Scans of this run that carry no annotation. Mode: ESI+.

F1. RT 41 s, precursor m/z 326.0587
103.9329 13
130.0463 16
181.0647 13
211.0450 17
213.0184 16
234.9549 21
239.0208 13
253.0729 12
308.0113 13
326.0607 100

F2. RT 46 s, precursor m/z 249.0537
98.9746 13
116.0195 39
146.0273 27
153.0087 9
168.9288 10
174.0245 9
178.9897 15
189.0153 10
203.0511 100
207.0179 21

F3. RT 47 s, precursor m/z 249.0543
99.0489 7
100.0240 6
116.0108 14
146.0296 33
162.0247 17
203.0517 100
204.0500 9
207.0148 7
209.0317 7
249.0525 76

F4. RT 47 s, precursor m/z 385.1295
99.0494 11
134.0274 36
136.0628 100
137.0662 11
250.0730 24
332.1815 9
339.9373 9
370.1201 14
379.1039 9
385.1321 56

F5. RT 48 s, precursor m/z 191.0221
88.0420 12
97.0302 20
98.9745 12
136.0626 65
150.9703 13
162.9683 16
170.0673 100
180.9829 15
184.9998 11
191.0215 15

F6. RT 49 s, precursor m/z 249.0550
88.0395 4
100.0192 5
116.0178 6
144.0137 13
146.0278 19
191.0187 6
203.0501 92
205.0453 5
207.0113 4
249.0548 100

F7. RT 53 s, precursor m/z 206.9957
86.0922 10
142.9435 9
144.0886 9
160.9647 9
161.0322 16
164.9879 13
168.9818 8
177.9834 8
189.0090 13
206.9949 100

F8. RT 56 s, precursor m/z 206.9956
116.9880 11
142.9496 14
150.9678 14
164.0205 9
164.9847 29
165.9779 13
176.9873 12
179.0207 9
182.9840 12
206.9934 100

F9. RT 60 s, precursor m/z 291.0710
106.9047 6
115.0159 5
158.9963 7
159.0281 100
160.0317 13
208.9754 5
218.9978 4
226.1241 4
231.0140 4
291.0725 69

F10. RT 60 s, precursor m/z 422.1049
137.0461 88
138.0488 19
174.9943 14
224.0397 61
250.9881 33
290.0600 100
311.0296 54
312.0394 13
329.0422 42
356.0828 45

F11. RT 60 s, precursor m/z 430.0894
137.0470 100
208.9772 21
232.0252 16
250.9857 7
253.0221 7
298.0438 15
327.0040 45
328.0074 7
345.0146 38
346.0216 6

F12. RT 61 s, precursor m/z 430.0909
137.0460 100
208.9775 24
232.0276 27
250.9878 7
269.0958 9
298.0465 34
327.0061 54
328.0070 17
345.0140 33
346.0186 9

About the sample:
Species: Mus musculus
MS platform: Bruker impact HD (Q-TOF)
Study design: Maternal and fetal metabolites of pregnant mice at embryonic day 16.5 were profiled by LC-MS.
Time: embryonic day 16.5
Project: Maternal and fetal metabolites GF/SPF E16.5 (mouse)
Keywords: Fetomaternal, Germ-Free, Pregnancy, Microbiome
MassIVE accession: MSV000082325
